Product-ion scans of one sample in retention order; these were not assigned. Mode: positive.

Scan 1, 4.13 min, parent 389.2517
120.076   5; 123.120   15; 134.924   6; 149.023   7; 167.002   6; 197.020   9; 225.221   5; 231.050   6; 247.040   8; 251.123   8; 258.017   5; 274.059   7; 320.146   6; 359.268   7; 372.249   5; 387.239   10; 389.249   100

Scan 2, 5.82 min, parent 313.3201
105.035   9; 117.993   5; 123.116   6; 149.058   6; 161.095   6; 164.982   6; 171.011   7; 211.211   8; 232.153   5; 235.020   5; 247.119   6; 256.144   6; 268.264   100; 269.267   37; 273.113   6; 296.260   6; 313.319   11

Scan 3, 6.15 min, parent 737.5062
118.009   3; 120.082   3; 143.038   2; 193.030   2; 206.999   3; 211.042   2; 212.049   3; 221.130   3; 234.180   3; 237.019   3; 266.056   3; 284.906   2; 287.010   2; 336.199   3; 345.238   2; 376.735   2; 381.258   3; 392.966   2; 393.355   2; 414.032   4; 486.740   2; 511.975   2; 536.018   2; 538.779   2; 603.016   2; 611.074   2; 653.007   2; 737.500   100

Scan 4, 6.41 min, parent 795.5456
129.102   2; 185.005   2; 207.087   3; 212.962   2; 222.127   2; 229.178   2; 273.113   2; 422.052   3; 440.045   2; 497.154   2; 521.156   2; 555.065   2; 601.086   2; 723.485   2; 751.038   2; 757.971   2; 766.984   2; 795.542   100

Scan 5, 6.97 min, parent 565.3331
82.946   2; 111.039   2; 141.014   2; 154.979   2; 162.999   2; 171.059   2; 205.016   2; 207.057   2; 240.826   2; 242.861   2; 279.990   2; 288.115   2; 295.190   2; 298.243   2; 298.932   2; 341.285   3; 399.029   2; 435.071   2; 474.724   2; 489.410   2; 506.084   2; 507.319   7; 508.346   2; 515.005   2; 562.892   2; 565.334   100

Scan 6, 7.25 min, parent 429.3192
101.043   1; 125.961   1; 129.055   1; 131.007   2; 134.961   1; 134.993   2; 139.113   2; 150.940   1; 171.016   2; 184.211   2; 215.019   1; 216.928   1; 218.953   2; 248.168   1; 249.798   1; 284.127   1; 292.005   1; 301.132   1; 311.297   4; 324.326   28; 325.326   12; 326.328   2; 371.180   1; 401.216   1; 413.271   2; 429.319   100

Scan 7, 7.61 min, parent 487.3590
105.068   5; 151.950   4; 156.014   4; 176.999   3; 178.900   3; 206.147   4; 225.057   6; 226.059   4; 237.019   4; 241.074   3; 252.875   4; 265.829   3; 270.883   3; 300.087   3; 300.183   3; 301.063   3; 303.192   3; 313.813   3; 340.808   3; 437.667   3; 481.231   3; 485.111   85; 487.358   100

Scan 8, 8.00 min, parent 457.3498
109.099   6; 115.965   8; 125.066   6; 125.099   6; 133.029   6; 151.943   5; 151.974   5; 163.150   6; 184.141   5; 191.045   7; 242.989   5; 257.011   5; 309.803   6; 310.327   6; 321.220   6; 356.198   5; 363.238   5; 369.753   5; 400.710   5; 457.351   100

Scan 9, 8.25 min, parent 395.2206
116.986   16; 131.003   19; 134.994   13; 143.001   16; 145.013   11; 148.960   22; 158.995   15; 160.991   13; 163.027   18; 170.998   47; 173.009   29; 174.991   100; 175.021   16; 177.004   24; 179.000   14; 181.055   17; 185.007   21; 189.004   92; 191.002   23; 195.070   12; 199.028   25; 203.020   15; 209.083   17; 215.058   12; 313.164   12; 329.175   12; 347.184   11; 367.203   18

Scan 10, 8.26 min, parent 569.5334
109.040   3; 117.075   3; 129.071   3; 148.085   3; 159.113   4; 177.128   3; 205.165   3; 225.058   3; 242.865   3; 273.105   3; 302.950   3; 310.901   3; 317.244   15; 318.243   3; 331.212   15; 331.305   5; 332.221   3; 332.304   5; 333.273   3; 337.117   4; 347.189   5; 349.227   3; 368.243   3; 395.309   4; 411.218   3; 428.766   3; 432.670   3; 569.531   100

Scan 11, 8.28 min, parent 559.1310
117.958   4; 151.044   4; 223.063   10; 224.064   9; 225.057   12; 226.050   13; 227.038   14; 229.024   4; 270.009   5; 270.979   5; 283.032   6; 283.051   5; 285.021   4; 286.014   4; 287.002   11; 299.060   13; 300.063   11; 301.059   16; 301.219   4; 302.058   10; 303.020   6; 304.029   5; 355.064   4; 356.064   3; 357.067   19; 373.102   6; 375.073   3; 559.132   100

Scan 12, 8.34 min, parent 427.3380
123.113   6; 140.014   6; 145.103   7; 164.068   6; 193.885   8; 194.881   7; 203.037   7; 205.014   10; 213.092   6; 216.853   6; 219.973   7; 233.199   6; 260.032   6; 279.178   8; 281.191   6; 324.326   28; 370.798   6; 385.308   6; 427.339   100

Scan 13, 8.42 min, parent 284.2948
95.090   6; 102.095   5; 107.084   6; 108.096   7; 114.955   5; 116.989   5; 148.965   5; 149.130   5; 174.861   5; 187.121   6; 187.846   6; 192.872   16; 196.868   6; 202.865   13; 204.873   6; 208.887   10; 209.880   8; 210.881   6; 215.896   7; 220.865   7; 226.892   10; 228.892   7; 230.893   12; 233.903   7; 246.909   7; 249.916   6; 256.902   7; 284.296   100

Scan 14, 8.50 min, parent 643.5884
110.077   4; 137.010   12; 153.003   13; 155.021   16; 171.015   100; 172.012   16; 173.011   6; 175.010   4; 178.994   4; 189.024   15; 192.029   4; 254.938   4; 267.805   4; 283.169   4; 335.787   4; 345.027   4; 355.792   5; 374.294   4; 386.747   4; 390.824   5; 391.303   33; 392.301   12; 393.312   7; 475.177   4; 641.472   4; 643.583   5

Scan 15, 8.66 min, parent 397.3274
112.992   5; 115.964   6; 149.011   5; 169.014   10; 170.976   5; 171.012   6; 173.018   7; 176.991   6; 187.938   6; 189.085   5; 191.003   10; 195.073   6; 201.093   5; 203.964   5; 207.990   7; 215.057   7; 215.892   5; 218.891   6; 236.989   6; 242.022   6; 252.830   5; 280.788   5; 296.291   19; 331.835   6; 334.082   6; 379.311   6; 388.234   9; 397.328   100

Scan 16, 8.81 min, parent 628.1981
149.047   6; 167.055   9; 223.064   63; 224.064   16; 225.043   41; 227.033   6; 267.000   6; 268.983   7; 281.053   12; 285.009   39; 286.012   8; 287.013   7; 297.083   7; 299.062   68; 300.059   19; 301.060   10; 303.020   17; 341.019   11; 355.071   100; 356.070   33; 357.070   24; 359.029   29; 360.031   7; 371.100   26; 372.104   7; 373.086   14; 429.090   12; 430.092   6

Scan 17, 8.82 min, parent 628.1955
149.044   5; 167.057   16; 223.064   59; 224.066   9; 225.044   45; 226.043   9; 267.001   10; 268.980   6; 281.051   15; 285.009   53; 286.010   9; 287.005   8; 297.081   12; 299.062   83; 300.062   16; 301.061   10; 303.019   18; 304.022   7; 341.020   12; 355.069   100; 356.071   30; 357.068   21; 359.030   42; 360.031   10; 371.101   16; 372.102   6; 373.084   16; 429.091   12

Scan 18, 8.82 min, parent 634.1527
167.056   7; 223.067   4; 224.061   4; 225.060   10; 226.045   13; 227.045   7; 228.037   3; 265.175   3; 266.999   5; 285.006   5; 286.012   7; 287.007   7; 300.060   9; 301.061   12; 302.067   7; 303.022   3; 303.057   5; 305.018   4; 348.826   3; 355.069   4; 356.072   5; 357.064   27; 358.065   17; 362.028   3; 372.113   3; 568.650   3; 631.441   4; 634.152   100

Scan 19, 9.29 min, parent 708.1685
140.074   4; 167.054   8; 169.054   3; 223.063   8; 225.057   4; 285.010   4; 286.004   4; 299.058   6; 300.062   6; 301.063   7; 303.022   4; 343.021   3; 344.022   3; 355.066   2; 356.076   7; 357.067   16; 358.064   7; 360.029   8; 361.031   6; 362.034   7; 371.106   4; 372.099   3; 373.098   3; 374.101   4; 375.080   3; 431.081   3; 433.093   2; 708.172   100

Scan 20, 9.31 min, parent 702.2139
167.056   16; 223.063   54; 224.065   11; 225.044   30; 226.044   8; 267.002   7; 268.984   5; 281.052   12; 285.010   35; 286.010   11; 297.085   7; 299.062   68; 300.064   19; 301.056   7; 303.022   21; 341.017   16; 342.016   5; 355.071   100; 356.070   31; 357.070   14; 359.029   68; 360.027   12; 361.026   14; 371.102   25; 373.082   15; 429.087   20; 430.089   12; 445.121   8

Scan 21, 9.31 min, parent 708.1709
149.094   5; 184.068   4; 223.061   8; 225.058   8; 270.008   4; 285.010   5; 286.005   9; 287.006   7; 288.047   4; 299.064   14; 300.060   4; 301.058   11; 302.056   5; 343.018   7; 344.014   7; 356.069   10; 357.065   7; 358.065   5; 359.029   9; 360.029   11; 360.077   6; 362.024   4; 372.110   5; 374.096   5; 376.079   5; 412.986   5; 432.087   5; 708.170   100

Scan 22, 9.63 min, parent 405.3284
123.076   5; 124.088   5; 132.061   5; 169.035   7; 190.132   5; 215.889   4; 263.155   10; 264.164   5; 287.797   5; 293.134   5; 320.218   4; 333.231   4; 334.240   64; 335.240   8; 335.300   4; 405.328   100

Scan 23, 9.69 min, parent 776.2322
167.054   12; 223.065   37; 224.065   6; 225.042   12; 226.044   6; 281.052   11; 285.009   31; 286.008   8; 297.082   9; 299.062   66; 300.064   17; 301.060   6; 303.024   9; 341.020   8; 355.070   100; 356.070   32; 357.067   15; 359.027   46; 360.027   17; 361.022   10; 371.102   25; 372.107   8; 373.079   13; 415.039   7; 429.088   24; 430.093   12; 431.090   8; 503.111   7

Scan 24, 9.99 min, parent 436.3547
90.976   7; 184.904   7; 194.096   6; 220.117   7; 278.147   11; 294.176   10; 306.223   89; 307.224   10; 324.233   31; 325.238   13; 350.247   5; 364.261   100; 365.267   49; 419.339   6

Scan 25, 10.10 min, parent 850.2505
167.056   19; 223.061   35; 225.042   33; 239.091   12; 241.080   7; 281.051   11; 285.003   17; 286.010   8; 299.060   47; 301.060   20; 341.016   11; 342.769   7; 344.977   12; 355.070   100; 356.069   20; 357.070   19; 359.028   48; 360.033   19; 371.103   19; 372.102   20; 373.082   27; 374.075   11; 415.031   11; 416.038   8; 429.088   25; 430.098   11; 445.120   23; 808.009   7

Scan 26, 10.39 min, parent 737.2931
171.019   5; 233.984   5; 327.124   6; 457.258   22; 458.266   5; 569.380   100; 570.384   37; 571.385   19; 589.396   5; 611.401   5; 669.051   5

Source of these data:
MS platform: impact
Study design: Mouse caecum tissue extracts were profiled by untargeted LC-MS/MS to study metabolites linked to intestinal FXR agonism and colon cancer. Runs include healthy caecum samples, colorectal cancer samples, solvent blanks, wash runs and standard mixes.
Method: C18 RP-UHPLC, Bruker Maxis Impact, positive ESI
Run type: blank
Study: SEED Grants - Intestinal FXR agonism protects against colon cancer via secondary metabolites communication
